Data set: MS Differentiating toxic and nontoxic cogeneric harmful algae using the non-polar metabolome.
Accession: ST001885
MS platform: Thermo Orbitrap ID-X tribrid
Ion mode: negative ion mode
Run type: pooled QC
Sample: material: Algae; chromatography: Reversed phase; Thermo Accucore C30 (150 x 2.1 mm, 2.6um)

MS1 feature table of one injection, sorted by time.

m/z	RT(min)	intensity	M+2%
524.478	2.55	1.2e5	-
637.431	2.55	1.1e5	-
499.365	2.56	6.5e5	-
479.411	2.56	6.0e5	-
650.463	2.56	4.2e5	-
491.411	2.56	3.8e5	-
681.458	2.56	3.4e5	-
961.517	2.56	2.8e5	-
299.099	2.56	2.4e5	-
606.440	2.56	2.3e5	-
684.451	2.56	1.8e5	-
801.500	2.56	1.5e5	-
962.585	2.56	1.5e5	-
843.489	2.56	1.4e5	-
697.453	2.56	1.1e5	-
619.494	2.56	1.1e5	-
546.345	2.56	1.1e5	-
681.567	2.56	1.1e5	-
949.517	2.57	2.8e5	-
613.385	2.57	1.3e5	-
927.495	2.57	1.2e5	-
629.380	2.57	1.2e5	-
709.432	2.58	6.2e5	-
437.364	2.58	6.0e5	-
595.494	2.58	4.8e5	-
523.474	2.58	3.4e5	-
1856.031	2.58	2.9e5	102
549.454	2.58	2.8e5	-
1087.495	2.58	2.0e5	-
529.366	2.58	1.8e5	-
593.515	2.58	1.7e5	-
705.458	2.58	1.6e5	-
609.400	2.58	1.5e5	-
421.369	2.58	1.4e5	-
729.459	2.58	1.3e5	-
773.440	2.58	1.1e5	-
963.489	2.59	6.6e5	34
927.511	2.59	3.0e5	-
569.478	2.59	2.9e5	-
641.380	2.59	1.7e5	-
669.437	2.59	1.6e5	-
508.446	2.59	1.1e5	-
707.473	2.59	1.1e5	-
811.521	2.60	4.2e5	-
425.400	2.60	3.0e5	-
869.575	2.60	2.6e5	-
767.450	2.60	2.5e5	-
563.468	2.60	1.7e5	-
882.559	2.60	1.7e5	-
1665.958	2.60	1.4e5	-
828.548	2.60	1.3e5	-
693.437	2.60	1.3e5	-
1265.982	2.60	1.3e5	-
977.600	2.60	1.2e5	-
897.504	2.61	3.7e5	-
1162.920	2.61	2.4e5	-
881.509	2.61	2.3e5	-
590.427	2.61	1.9e5	-
623.370	2.61	1.6e5	-
1033.575	2.61	1.4e5	-
733.420	2.61	1.3e5	-
723.578	2.61	1.2e5	-
591.499	2.61	1.2e5	-
1112.923	2.62	4.3e5	-
475.328	2.62	3.0e5	-
683.427	2.62	2.1e5	-
837.537	2.62	1.8e5	-
483.443	2.62	1.7e5	-
619.345	2.62	1.4e5	-
375.315	2.63	7.1e5	-
459.363	2.63	5.8e5	-
355.321	2.63	5.6e5	-
165.041	2.63	5.6e5	-
313.079	2.63	4.7e5	-
159.975	2.63	4.2e5	-
505.427	2.63	2.7e5	-
509.369	2.63	2.7e5	-
688.451	2.63	2.7e5	-
387.097	2.63	2.6e5	-
596.497	2.63	2.4e5	-
767.510	2.63	2.3e5	-
499.322	2.63	2.2e5	-
1859.048	2.63	2.1e5	-
239.060	2.63	2.0e5	-
853.580	2.63	1.8e5	-
651.557	2.63	1.7e5	-
768.454	2.63	1.6e5	-
655.396	2.63	1.6e5	-
678.495	2.63	1.5e5	-
685.489	2.63	1.3e5	-
567.499	2.63	1.3e5	-
909.481	2.63	1.3e5	-
911.585	2.63	1.1e5	-
711.448	2.64	5.7e5	-
723.484	2.64	1.7e5	-
761.488	2.64	1.7e5	-
883.590	2.64	1.6e5	-
771.426	2.64	1.5e5	-
739.418	2.64	1.5e5	-
562.414	2.64	1.3e5	-
682.492	2.64	1.2e5	-
673.408	2.64	1.1e5	-
691.552	2.64	1.1e5	-
701.402	2.64	1.1e5	-
899.585	2.65	4.1e5	-
1014.535	2.65	3.7e5	-
930.515	2.65	2.7e5	-
895.554	2.66	3.9e5	-
173.435	2.66	3.3e5	-
927.634	2.66	1.8e5	-
688.482	2.66	1.7e5	-
966.917	2.66	1.5e5	-
1044.524	2.66	6.3e5	-
255.233	2.66	3.6e5	-
992.522	2.66	3.5e5	-
929.515	2.66	2.7e5	-
788.485	2.66	1.7e5	-
984.260	2.66	1.5e5	-
869.452	2.66	1.4e5	-
755.474	2.67	3.5e5	-
902.549	2.67	2.4e5	-
698.485	2.67	2.1e5	-
761.467	2.67	1.4e5	-
748.429	2.67	1.3e5	-
884.594	2.67	1.3e5	-
928.637	2.68	1.3e5	-
1850.813	2.68	1.3e5	-
597.390	2.69	2.5e5	-
891.657	2.69	1.9e5	-
590.426	2.69	1.4e5	-
465.305	2.70	4.0e5	-
479.339	2.70	2.6e5	-
281.249	2.70	2.5e5	-
643.396	2.70	1.7e5	-
855.490	2.70	1.2e5	-
695.453	2.70	1.2e5	-
687.448	2.71	5.8e5	-
669.458	2.71	2.6e5	-
838.605	2.71	2.6e5	-
769.466	2.71	2.3e5	-
1017.471	2.71	1.9e5	-
1162.919	2.71	1.9e5	-
438.404	2.71	1.7e5	-
583.494	2.71	1.6e5	-
733.489	2.71	1.5e5	-
627.401	2.71	1.3e5	-
497.386	2.71	1.3e5	-
440.419	2.71	1.3e5	-
680.474	2.71	1.1e5	-
355.321	2.72	4.3e5	-
1303.670	2.72	3.1e5	-
685.407	2.72	1.9e5	-
774.574	2.72	1.4e5	-
160.974	2.72	1.3e5	-
652.479	2.72	1.3e5	-
522.381	2.73	6.8e5	-
1022.658	2.73	5.6e5	22
609.510	2.73	5.0e5	-
623.393	2.73	5.0e5	-
159.975	2.73	4.2e5	-
670.472	2.73	4.0e5	-
836.509	2.73	4.0e5	-
913.601	2.73	3.9e5	-
577.483	2.73	3.9e5	-
651.520	2.73	3.8e5	-
774.516	2.73	3.2e5	-
637.468	2.73	3.2e5	-
719.453	2.73	3.0e5	-
853.478	2.73	3.0e5	-
836.532	2.73	2.5e5	-
905.531	2.73	2.4e5	-
865.543	2.73	2.3e5	-
649.541	2.73	2.3e5	-
721.563	2.73	2.2e5	-
742.467	2.73	2.1e5	-
936.606	2.73	2.1e5	-
621.510	2.73	2.1e5	-
431.299	2.73	2.0e5	-
555.462	2.73	2.0e5	-
1165.617	2.73	1.8e5	-
667.515	2.73	1.8e5	-
620.456	2.73	1.6e5	-
527.396	2.73	1.5e5	-
731.474	2.73	1.5e5	-
635.416	2.73	1.5e5	-
697.526	2.73	1.5e5	-
1212.916	2.73	1.5e5	-
679.552	2.73	1.4e5	-
751.573	2.73	1.4e5	-
713.402	2.73	1.3e5	-
466.308	2.73	1.2e5	-
691.552	2.73	1.2e5	-
909.570	2.73	1.2e5	-
582.482	2.73	1.2e5	-
675.424	2.73	1.2e5	-
550.457	2.73	1.1e5	-
653.463	2.73	1.1e5	-
639.557	2.73	1.1e5	-
841.580	2.74	7.1e5	-
437.400	2.74	6.5e5	-
